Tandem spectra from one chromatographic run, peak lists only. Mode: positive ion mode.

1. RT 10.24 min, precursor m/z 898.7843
'339.2878','0.15'
'552.5035','0.12'
'575.4990','0.24'
'599.4971','0.89'
'601.5128','0.97'
'603.5270','0.46'
'625.5126','0.28'
'863.7432','0.18'
'881.7510','1.00'
'898.7769','0.96'

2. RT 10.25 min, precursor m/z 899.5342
'576.5033','0.18'
'599.4990','0.72'
'600.5024','0.92'
'601.5141','0.80'
'602.5171','0.96'
'603.5320','0.25'
'604.5334','0.41'
'626.5184','0.21'
'864.7477','0.15'
'882.7567','1.00'

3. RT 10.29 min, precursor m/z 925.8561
'578.5211','0.41'
'579.5248','0.34'
'601.5175','0.27'
'602.5214','0.48'
'604.5366','0.32'
'625.5162','0.45'
'626.5202','0.81'
'628.5363','0.48'
'652.5345','0.36'
'908.7740','1.00'

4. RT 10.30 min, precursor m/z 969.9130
'88.1135','1.00'
'89.1168','0.10'

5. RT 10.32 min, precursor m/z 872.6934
'269.2259','0.08'
'287.2366','0.12'
'313.2730','0.12'
'551.5013','1.00'
'573.4874','0.13'
'575.4998','0.26'
'577.5165','0.10'
'599.5007','0.68'
'601.5160','0.09'
'855.7392','0.26'

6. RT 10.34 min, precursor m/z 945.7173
'88.1131','1.00'
'89.1164','0.11'
'942.8266','0.03'
'945.7167','0.30'

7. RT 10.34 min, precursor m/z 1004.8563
'1003.8203','0.03'
'1004.6299','0.03'
'1004.6890','0.28'
'1004.7419','0.14'
'1004.7749','0.21'
'1004.8148','0.48'
'1004.8553','1.00'
'1004.9677','0.07'
'1005.0118','0.26'
'1005.0426','0.07'

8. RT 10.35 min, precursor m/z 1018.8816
'88.1138','0.15'
'575.4965','0.03'
'576.4884','0.02'
'576.5136','0.02'
'577.5052','0.04'
'854.7285','0.04'
'879.7306','0.04'
'1001.6577','0.02'
'1001.7031','0.17'
'1018.8796','1.00'

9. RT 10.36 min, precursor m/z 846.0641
'184.0634','0.05'
'547.4782','0.09'
'549.4830','1.00'
'551.5056','0.11'
'758.5699','0.65'
'759.5892','0.21'
'827.8395','0.27'
'828.7555','0.05'

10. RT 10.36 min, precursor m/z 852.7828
'551.4902','0.04'
'552.5021','0.08'
'553.5047','0.11'
'554.5100','0.08'
'576.5021','0.06'
'577.5041','0.20'
'578.5126','0.28'
'579.5160','0.31'
'580.5305','0.06'
'852.7787','1.00'

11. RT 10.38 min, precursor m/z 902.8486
'265.2517','0.02'
'340.2932','0.02'
'601.5178','0.37'
'602.5206','0.91'
'603.5245','1.00'
'604.5367','0.53'
'605.5396','0.57'
'867.7712','0.05'
'885.7787','0.34'
'899.9224','0.03'

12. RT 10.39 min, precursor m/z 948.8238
'88.1134','0.25'
'89.1166','0.05'
'603.5336','1.00'
'605.5532','0.08'
'627.5331','0.28'
'647.4985','0.14'
'649.5137','0.28'
'651.5380','0.08'
'879.7532','0.06'
'931.7690','0.27'

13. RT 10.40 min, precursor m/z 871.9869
'572.4630','0.25'
'574.4918','0.42'
'574.5129','0.15'
'576.5276','0.15'
'598.5049','0.23'
'599.4968','0.35'
'600.5115','0.15'
'601.5132','0.30'
'784.5753','1.00'
'854.7392','0.76'

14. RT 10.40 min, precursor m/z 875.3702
'575.5015','0.96'
'576.5051','0.65'
'577.5164','0.86'
'578.5200','0.57'
'601.5168','1.00'
'602.5210','0.69'
'603.5333','0.17'
'604.5354','0.17'
'857.7578','0.09'
'858.7610','0.27'

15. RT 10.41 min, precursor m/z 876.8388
'575.5017','0.38'
'576.5051','0.79'
'577.5104','1.00'
'578.5200','0.73'
'579.5229','0.71'
'601.5182','0.30'
'602.5206','0.80'
'603.5247','0.98'
'605.5397','0.18'
'859.7644','0.36'

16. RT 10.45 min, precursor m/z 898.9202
'313.2740','0.08'
'551.5003','0.13'
'577.5168','1.00'
'579.5324','0.18'
'597.4850','0.10'
'599.5016','0.77'
'601.5159','0.83'
'603.5358','0.13'
'625.5179','0.41'
'881.7540','0.52'

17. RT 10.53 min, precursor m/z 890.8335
'589.5142','0.18'
'590.5204','0.43'
'591.5254','1.00'
'592.5339','0.38'
'593.5393','0.37'
'602.5255','0.30'
'603.5265','0.62'
'605.5423','0.16'
'617.5430','0.25'
'873.7753','0.14'

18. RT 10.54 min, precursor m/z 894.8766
'59.0622','0.03'
'88.1134','1.00'
'549.4902','0.14'
'551.5049','0.06'
'577.5129','0.24'
'578.5140','0.38'
'623.5007','0.09'
'834.7435','0.08'
'834.7745','0.13'
'859.7159','0.06'

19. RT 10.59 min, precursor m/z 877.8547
'575.5005','0.16'
'576.5038','0.27'
'577.5140','0.81'
'578.5174','1.00'
'579.5323','0.21'
'580.5315','0.19'
'603.5299','0.62'
'604.5341','0.90'
'606.5446','0.09'
'860.7744','0.18'

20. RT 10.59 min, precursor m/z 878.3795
'575.5004','0.04'
'576.5051','0.11'
'577.5158','0.55'
'578.5195','1.00'
'579.5226','0.52'
'580.5349','0.08'
'603.5324','0.30'
'604.5356','0.75'
'605.5393','0.40'
'861.7792','0.05'

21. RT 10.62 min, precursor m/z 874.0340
'573.4863','0.24'
'574.4893','0.40'
'575.5009','0.53'
'576.5072','1.00'
'599.4969','0.22'
'600.5054','0.64'
'601.5162','0.26'
'602.5208','0.34'
'786.5974','0.23'
'856.7513','0.45'

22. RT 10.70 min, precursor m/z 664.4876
'102.1263','0.10'
'102.1362','0.06'
'369.3511','1.00'
'496.2745','0.12'
'563.4113','0.34'
'577.4178','0.04'
'577.4363','0.13'
'608.3914','0.63'
'629.5215','0.09'
'629.5463','0.09'

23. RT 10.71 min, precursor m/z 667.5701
'135.1169','0.02'
'147.1165','0.04'
'161.1323','0.04'
'175.1477','0.02'
'243.2101','0.03'
'369.3506','0.77'
'370.3542','1.00'

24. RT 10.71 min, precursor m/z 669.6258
'135.1180','0.02'
'147.1172','0.03'
'148.1205','0.02'
'161.1312','0.02'
'162.1353','0.02'
'369.3511','0.24'
'370.3553','0.75'
'371.3589','1.00'
'372.3612','0.42'
'669.6265','0.59'

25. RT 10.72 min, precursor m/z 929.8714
'602.5189','0.29'
'604.5349','0.29'
'605.5472','0.41'
'606.5495','0.74'
'627.5311','0.41'
'628.5348','0.87'
'629.5459','0.55'
'630.5498','1.00'
'632.5673','0.41'
'912.8050','0.69'

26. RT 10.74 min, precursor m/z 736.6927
'88.1136','0.78'
'179.0024','0.11'
'369.3504','0.05'
'431.2663','0.06'
'611.2510','0.07'
'683.5728','0.12'
'701.5572','0.19'
'701.5828','0.05'
'719.5878','0.15'
'736.6964','1.00'

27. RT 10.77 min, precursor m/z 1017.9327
'102.1318','0.10'
'369.3512','0.42'
'579.5310','0.06'
'672.5925','0.06'
'883.7599','0.16'
'883.7886','0.09'
'935.7993','0.51'
'935.8382','0.15'
'959.7795','0.09'
'1017.9238','1.00'

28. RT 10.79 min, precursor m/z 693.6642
'147.1172','0.02'
'161.1334','0.03'
'243.2097','0.02'
'369.3522','0.77'
'370.3556','1.00'

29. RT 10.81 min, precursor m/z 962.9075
'60.0834','0.01'
'100.1128','0.01'
'102.1291','0.23'
'615.5706','0.01'
'617.5839','0.02'
'643.5959','0.01'
'665.5887','0.01'
'945.8089','0.01'
'945.8445','0.01'
'962.9011','1.00'

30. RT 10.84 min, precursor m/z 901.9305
'578.5202','0.03'
'580.5363','0.02'
'600.5120','0.04'
'601.5179','0.45'
'602.5167','1.00'
'603.5344','0.24'
'604.5328','0.44'
'628.5322','0.03'
'884.7758','0.16'

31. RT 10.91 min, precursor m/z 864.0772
'563.5369','0.53'
'564.5411','1.00'
'565.5542','0.10'
'566.5555','0.25'
'576.5047','0.09'
'589.5510','0.20'
'590.5560','0.48'
'592.5704','0.26'
'604.5351','0.10'
'846.7953','0.24'

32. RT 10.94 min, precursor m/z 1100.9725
'575.5004','0.15'
'577.5143','0.10'
'601.5114','0.03'
'603.5340','0.05'
'801.6928','0.14'
'803.7076','0.09'
'827.7073','0.26'
'829.7234','0.05'
'1083.9441','0.07'
'1100.9723','1.00'

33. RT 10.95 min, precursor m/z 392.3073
'71.0877','0.03'
'121.0295','0.02'
'149.0234','1.00'
'150.0268','0.50'
'167.0339','0.11'
'168.0380','0.05'
'279.1600','0.03'
'280.1614','0.06'

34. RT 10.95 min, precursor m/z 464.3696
'74.0977','0.82'
'88.1135','0.52'
'304.0952','0.05'
'343.0285','0.53'
'381.1702','0.11'
'429.0757','0.17'
'431.0749','0.06'
'447.1102','0.75'
'464.3702','1.00'

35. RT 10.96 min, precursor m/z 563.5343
'71.0891','0.03'
'88.1118','0.05'
'89.1133','0.01'
'183.2151','0.01'
'237.2164','0.02'
'476.3074','0.03'
'563.5396','1.00'

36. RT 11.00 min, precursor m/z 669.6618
'147.1170','0.02'
'161.1332','0.03'
'369.3513','0.68'
'370.3546','1.00'

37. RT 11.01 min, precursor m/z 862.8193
'563.5334','0.17'
'565.5521','0.83'
'575.4988','0.17'
'589.5490','0.75'
'591.5699','0.18'
'593.5856','0.13'
'617.5864','0.09'
'619.6010','0.06'
'845.7820','0.07'
'862.8136','1.00'

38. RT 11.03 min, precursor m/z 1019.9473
'369.3506','0.16'
'655.5739','0.02'
'937.8126','1.00'
'1019.9417','0.48'

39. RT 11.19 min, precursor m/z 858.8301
'369.3569','0.19'
'370.3553','0.13'
'559.5433','0.58'
'561.5603','1.00'
'563.5757','0.15'
'585.5613','0.15'
'602.5211','0.15'
'738.5769','0.42'
'798.6038','0.12'
'841.7892','0.23'

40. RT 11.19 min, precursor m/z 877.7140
'575.5090','0.03'
'576.5102','0.05'
'577.5192','0.55'
'578.5204','1.00'
'580.5408','0.05'
'603.5361','0.30'
'604.5366','0.63'
'860.7753','0.06'

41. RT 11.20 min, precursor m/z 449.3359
'59.0635','1.00'
'88.1151','0.19'
'89.1143','0.09'
'102.1356','0.09'

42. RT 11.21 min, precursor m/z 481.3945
'88.1137','0.60'
'89.1181','0.29'
'90.1247','0.02'
'132.1378','0.17'
'394.2592','0.07'
'413.2695','0.11'
'481.3876','1.00'

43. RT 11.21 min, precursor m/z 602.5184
'88.1135','0.33'
'133.0825','0.01'
'600.6284','0.01'
'602.5196','1.00'

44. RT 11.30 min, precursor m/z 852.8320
'551.5042','0.32'
'552.4962','0.04'
'553.5067','0.05'
'565.5434','0.07'
'577.5156','0.04'
'578.5215','0.12'
'579.5344','1.00'
'593.5833','0.10'
'607.6009','0.02'
'835.8077','0.04'

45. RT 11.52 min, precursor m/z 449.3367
'59.0631','0.43'
'88.1134','0.02'
'102.1274','0.03'
'328.9649','0.02'
'344.9742','0.01'
'350.3542','0.02'
'366.2047','0.02'
'388.9633','0.02'
'389.1014','0.01'
'449.3388','1.00'

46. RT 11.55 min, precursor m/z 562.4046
'88.1135','0.27'
'102.1328','0.02'
'172.0925','0.01'
'359.1755','0.01'
'465.3977','0.02'
'477.1658','0.01'
'504.1850','0.03'
'527.2917','0.03'
'545.3773','0.02'
'562.4003','1.00'

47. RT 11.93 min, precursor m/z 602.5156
'88.1131','0.33'
'133.0842','0.01'
'212.1164','0.03'
'385.3175','0.01'
'416.2594','0.01'
'417.2579','0.03'
'525.2125','0.04'
'537.2534','0.02'
'585.4307','0.01'
'602.5148','1.00'

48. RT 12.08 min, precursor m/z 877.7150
'575.4990','0.01'
'576.5042','0.01'
'577.5172','0.12'
'578.5213','0.22'
'579.5320','0.01'
'580.5388','0.01'
'597.4885','0.01'
'603.5342','0.07'
'604.5365','0.14'
'877.7233','1.00'

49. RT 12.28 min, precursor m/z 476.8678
'88.1116','0.75'
'356.9414','1.00'

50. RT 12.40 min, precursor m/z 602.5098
'88.1133','0.51'
'212.1167','0.07'
'384.3137','0.02'
'416.2625','0.03'
'417.2644','0.05'
'525.2133','0.05'
'537.2487','0.03'
'555.2684','0.01'
'585.4237','0.03'
'602.5135','1.00'

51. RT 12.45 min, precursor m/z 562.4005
'88.1128','0.25'
'102.1291','0.02'
'414.2690','0.01'
'482.4044','0.01'
'502.1162','0.01'
'562.4018','1.00'

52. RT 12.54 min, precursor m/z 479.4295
'88.1136','1.00'
'89.1166','0.23'

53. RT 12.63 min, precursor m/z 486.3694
'59.0633','0.09'
'88.1136','1.00'
'102.1279','0.12'
'217.9622','0.13'
'399.2643','0.17'
'401.1591','0.19'
'426.0016','0.14'
'426.1844','0.15'
'427.3186','0.20'
'469.4198','0.10'

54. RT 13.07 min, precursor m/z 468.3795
'88.1141','0.20'
'89.0632','0.13'
'102.1295','0.08'
'133.0869','0.19'
'177.1108','0.10'
'283.1755','1.00'
'381.2114','0.10'
'408.0565','0.09'
'451.3625','0.39'
'451.4481','0.21'

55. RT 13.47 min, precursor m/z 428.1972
'60.0847','0.03'
'88.1134','0.61'
'100.1126','0.03'
'102.1283','1.00'
'264.9594','0.06'
'271.1561','0.14'
'323.9606','0.04'
'343.1321','0.08'
'367.9432','0.09'
'428.1978','0.51'

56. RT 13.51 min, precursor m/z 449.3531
'59.0633','1.00'
'88.1125','0.03'
'102.1290','0.06'
'366.2004','0.02'
'367.1368','0.03'
'389.0881','0.03'

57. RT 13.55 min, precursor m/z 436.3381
'88.1129','0.22'
'102.1295','0.09'
'149.0234','0.45'
'271.9761','0.15'
'316.0130','0.10'
'353.1811','0.15'
'391.2895','0.39'
'401.2278','0.09'
'419.2953','0.07'
'436.3361','1.00'

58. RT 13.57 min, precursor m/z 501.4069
'88.1131','0.19'
'102.1300','0.13'
'111.0900','0.06'
'323.2194','0.04'
'413.2714','0.16'
'418.2357','0.07'
'441.0879','0.08'
'441.1131','0.04'
'441.2609','0.05'
'501.4055','1.00'

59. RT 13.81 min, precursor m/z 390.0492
'88.1136','1.00'
'107.9680','0.40'
'135.0094','0.19'
'271.9306','0.21'
'276.8948','0.48'
'294.9140','0.95'
'329.8712','0.93'
'329.9013','0.23'
'329.9564','0.35'
'349.0626','0.21'

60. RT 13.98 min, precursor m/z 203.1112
'82.9993','0.86'
'101.0089','0.76'
'101.9509','0.33'
'102.0916','0.21'
'102.1282','0.51'
'142.9741','0.17'
'143.0543','1.00'
'161.0990','0.13'
'186.1187','0.10'
'203.1077','0.43'

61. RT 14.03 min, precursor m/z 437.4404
'88.1131','1.00'
'102.1291','0.08'
'149.0231','0.14'
'150.0269','0.08'
'256.9639','0.18'
'316.9873','0.05'
'350.3420','0.16'
'377.1989','0.25'
'377.2449','0.13'
'392.2880','0.20'

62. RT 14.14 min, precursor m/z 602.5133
'88.1136','0.30'
'212.1169','0.06'
'284.9692','0.01'
'384.3100','0.02'
'416.2566','0.01'
'417.2688','0.02'
'525.2181','0.03'
'537.2606','0.01'
'602.5142','1.00'

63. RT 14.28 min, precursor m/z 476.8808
'59.0668','1.00'
'86.1001','0.16'
'102.1283','0.35'
'356.9350','0.98'

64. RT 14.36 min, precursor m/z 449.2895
'59.0629','1.00'
'88.1141','0.02'
'102.1269','0.04'
'345.1035','0.02'
'350.3354','0.02'
'388.9194','0.03'
'388.9531','0.02'
'388.9847','0.04'
'389.1198','0.03'
'449.2889','0.89'

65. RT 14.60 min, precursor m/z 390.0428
'88.1134','1.00'
'107.9653','0.32'
'276.8992','0.73'
'284.8973','0.33'
'294.9090','0.86'
'312.9334','0.34'
'329.8612','0.65'
'329.9001','0.70'
'329.9562','0.47'
'346.0238','0.60'

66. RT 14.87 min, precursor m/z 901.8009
'600.5031','0.01'
'601.5168','0.19'
'602.5211','0.34'
'603.5341','0.08'
'604.5376','0.18'
'786.5974','0.01'
'884.7760','0.07'
'901.7985','1.00'

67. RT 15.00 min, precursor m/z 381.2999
'88.1133','0.12'
'102.1295','0.18'
'103.1334','0.05'
'260.9561','0.16'
'280.0984','0.13'
'280.2048','0.05'
'298.1299','0.04'
'320.9506','0.12'
'364.3125','0.06'
'381.2961','1.00'

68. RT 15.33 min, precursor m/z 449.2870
'59.0631','0.90'
'102.1278','0.03'
'344.9193','0.03'
'344.9588','0.02'
'350.3414','0.03'
'367.0492','0.02'
'388.9540','0.03'
'388.9852','0.04'
'431.0372','0.03'
'449.2903','1.00'

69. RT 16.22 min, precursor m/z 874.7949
'263.2351','0.01'
'575.5016','0.33'
'576.5108','0.01'
'577.5169','0.23'
'601.5175','0.29'
'603.5317','0.06'
'787.6027','0.02'
'839.7411','0.01'
'857.7562','0.04'
'874.7827','1.00'

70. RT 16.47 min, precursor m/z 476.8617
'59.0659','0.13'
'86.0971','0.15'
'356.9272','1.00'
'416.9239','0.83'
'417.0003','0.50'
'432.9809','0.34'

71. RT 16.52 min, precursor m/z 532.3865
'55.0206','0.03'
'115.0207','0.03'
'143.0156','0.26'
'233.1900','0.03'
'277.2132','0.03'
'329.2142','0.34'
'403.2286','0.05'
'515.3579','0.14'
'515.4105','1.00'
'532.3826','0.60'

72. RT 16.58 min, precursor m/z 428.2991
'88.1133','0.68'
'102.1286','0.88'
'238.9795','0.05'
'271.1522','0.17'
'323.9577','0.07'
'343.1288','0.04'
'367.9486','0.05'
'367.9782','0.05'
'411.2759','0.04'
'428.3004','1.00'

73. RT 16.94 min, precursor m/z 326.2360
'88.1134','1.00'
'102.1273','0.06'
'107.9660','0.11'
'164.9956','0.05'
'225.1189','0.04'
'225.1586','0.06'
'239.1517','0.06'
'265.9554','0.20'
'265.9956','0.15'
'309.2210','0.31'

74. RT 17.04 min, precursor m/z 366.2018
'88.1134','0.48'
'201.0465','0.11'
'223.1066','0.02'
'279.0933','1.00'
'366.1998','0.38'

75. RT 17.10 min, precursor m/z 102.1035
'53.0058','0.02'
'57.0732','0.03'
'58.0680','0.29'
'59.9000','0.02'
'60.0474','0.79'
'60.0840','1.00'
'72.0829','0.05'
'74.0985','0.18'

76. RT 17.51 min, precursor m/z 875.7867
'575.5026','0.10'
'576.5071','0.17'
'577.5197','0.08'
'578.5217','0.13'
'601.5197','0.08'
'602.5222','0.16'
'604.5377','0.03'
'788.6100','0.03'
'858.7593','0.02'
'875.7879','1.00'

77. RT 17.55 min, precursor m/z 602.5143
'88.1130','0.53'
'212.1156','0.12'
'385.3215','0.02'
'417.2557','0.03'
'525.2178','0.07'
'525.8962','0.03'
'537.2545','0.03'
'542.2043','0.02'
'585.4241','0.04'
'602.5114','1.00'

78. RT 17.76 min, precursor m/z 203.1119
'82.9992','1.00'
'101.0092','0.69'
'101.9519','0.09'
'102.1319','0.05'
'120.9682','0.07'
'142.9766','0.07'
'143.0198','0.22'
'143.0555','0.87'
'161.0672','0.07'
'203.1133','0.40'

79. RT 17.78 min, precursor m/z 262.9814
'83.0000','0.19'
'86.0985','0.08'
'101.0096','0.19'
'104.9933','0.43'
'132.1387','0.74'
'143.0184','0.23'
'143.0544','0.28'
'203.0783','0.21'
'203.1130','0.37'
'262.9823','1.00'

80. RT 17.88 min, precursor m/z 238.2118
'84.0830','0.05'
'88.1134','1.00'
'89.1160','0.03'
'136.9234','0.03'
'196.1087','0.04'
'196.1452','0.10'
'196.9895','0.03'
'221.1044','0.02'
'221.1458','0.03'
'238.2120','0.20'

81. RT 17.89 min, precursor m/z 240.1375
'85.0415','0.23'
'88.1135','0.08'
'111.0597','0.07'
'127.0870','0.59'
'157.9810','0.06'
'195.1239','0.11'
'198.0848','0.15'
'222.0709','0.06'
'223.1526','0.10'
'240.1355','1.00'

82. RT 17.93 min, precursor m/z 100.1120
'53.0421','0.03'
'55.0575','1.00'
'83.0874','0.84'
'100.1139','0.94'

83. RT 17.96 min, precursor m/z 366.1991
'88.1131','0.28'
'201.0423','0.09'
'261.9875','0.03'
'279.0937','1.00'
'282.1875','0.03'
'313.9403','0.03'
'314.9293','0.05'
'331.9437','0.03'
'331.9579','0.03'
'348.9994','0.04'

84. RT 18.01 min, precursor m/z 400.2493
'88.0784','0.06'
'88.1139','1.00'
'121.0650','0.11'
'165.0912','0.08'
'256.9693','0.09'
'271.1513','0.37'
'338.9689','0.15'
'339.9734','0.24'
'383.2794','0.46'
'400.2498','0.51'

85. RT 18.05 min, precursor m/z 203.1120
'82.9992','1.00'
'101.0090','0.63'
'101.9492','0.05'
'101.9719','0.07'
'143.0179','0.17'
'143.0558','0.80'
'161.0661','0.06'
'161.9684','0.06'
'186.1053','0.08'
'203.1131','0.34'

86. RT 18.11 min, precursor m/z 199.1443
'57.9397','0.21'
'97.9931','0.29'
'98.9627','0.52'
'98.9735','0.72'
'116.9486','0.38'
'140.0083','0.43'
'157.0973','0.45'
'157.9740','1.00'
'158.0094','0.25'
'180.9748','0.68'

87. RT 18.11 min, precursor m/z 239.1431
'105.0349','0.16'
'152.0730','0.16'
'154.0830','0.18'
'155.0428','0.14'
'163.0736','0.30'
'169.0964','0.11'
'170.0764','0.10'
'197.0916','0.33'
'197.1381','0.10'
'239.1422','1.00'

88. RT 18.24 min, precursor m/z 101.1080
'53.0479','0.01'
'55.0579','0.07'
'56.0610','0.14'
'59.0635','0.35'
'60.0486','0.01'
'82.9995','0.02'
'83.0856','0.01'
'84.0907','0.16'
'101.1092','1.00'

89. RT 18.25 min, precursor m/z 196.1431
'69.9634','0.16'
'71.9423','0.10'
'112.0510','0.15'
'113.9506','0.90'
'136.9193','0.05'
'151.0932','0.04'
'154.0986','0.20'
'154.9776','1.00'
'179.0905','0.15'
'196.1461','0.50'

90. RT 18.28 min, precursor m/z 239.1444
'105.0344','0.12'
'127.0515','0.07'
'154.0888','0.07'
'155.0453','0.06'
'163.0751','0.22'
'170.0812','0.06'
'180.9802','0.09'
'197.0944','0.16'
'197.1441','0.06'
'239.1413','1.00'

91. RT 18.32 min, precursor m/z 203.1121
'82.9991','1.00'
'101.0094','0.91'
'119.0203','0.04'
'143.0164','0.10'
'143.0379','0.14'
'143.0557','0.90'
'161.0685','0.05'
'168.1031','0.05'
'186.1136','0.04'
'203.1133','0.47'

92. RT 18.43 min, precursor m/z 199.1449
'57.9372','0.14'
'98.9620','0.34'
'98.9758','0.67'
'116.9484','0.19'
'140.0013','0.12'
'157.0969','0.26'
'157.9738','1.00'
'158.0116','0.32'
'180.9786','0.19'
'199.1429','0.97'

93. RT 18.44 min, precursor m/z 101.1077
'54.0175','0.01'
'55.0565','0.08'
'55.0659','0.02'
'56.0621','0.17'
'59.0630','0.23'
'60.0911','0.01'
'82.9993','0.01'
'83.0868','0.01'
'84.0905','0.20'
'101.1106','1.00'

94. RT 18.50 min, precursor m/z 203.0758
'82.9988','1.00'
'101.0090','0.76'
'101.9512','0.05'
'142.9789','0.04'
'143.0184','0.21'
'143.0554','0.92'
'161.0974','0.03'
'161.9658','0.06'
'162.0053','0.05'
'203.0748','0.19'

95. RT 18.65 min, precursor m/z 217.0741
'54.9893','0.08'
'71.9525','0.02'
'98.9762','1.00'
'114.9177','0.05'
'157.0176','0.50'
'158.0138','0.08'
'175.9855','0.02'
'199.0991','0.04'
'217.0734','0.04'

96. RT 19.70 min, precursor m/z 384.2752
'88.1128','0.20'
'157.9073','0.10'
'175.9182','0.25'
'217.9650','0.22'
'227.1271','0.18'
'235.9739','0.09'
'255.1202','0.31'
'288.9317','0.15'
'323.9913','0.17'
'384.2740','1.00'

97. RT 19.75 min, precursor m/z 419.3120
'88.1137','0.19'
'149.0234','0.78'
'256.9986','0.39'
'275.1677','0.19'
'298.9501','0.32'
'314.9999','0.19'
'358.9576','0.37'
'358.9793','0.20'
'358.9995','0.17'
'419.3145','1.00'

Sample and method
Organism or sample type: Mus musculus
Study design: Lipidomics of plasma, kidney, sciatic nerve and retina from control (db/m) and diabetic (db/db) mice. The study compares diabetic with control animals within each tissue to look at microvascular complications.
Material: plasma
Health: diabetic
Enos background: +/+
Genotype: db/db
Data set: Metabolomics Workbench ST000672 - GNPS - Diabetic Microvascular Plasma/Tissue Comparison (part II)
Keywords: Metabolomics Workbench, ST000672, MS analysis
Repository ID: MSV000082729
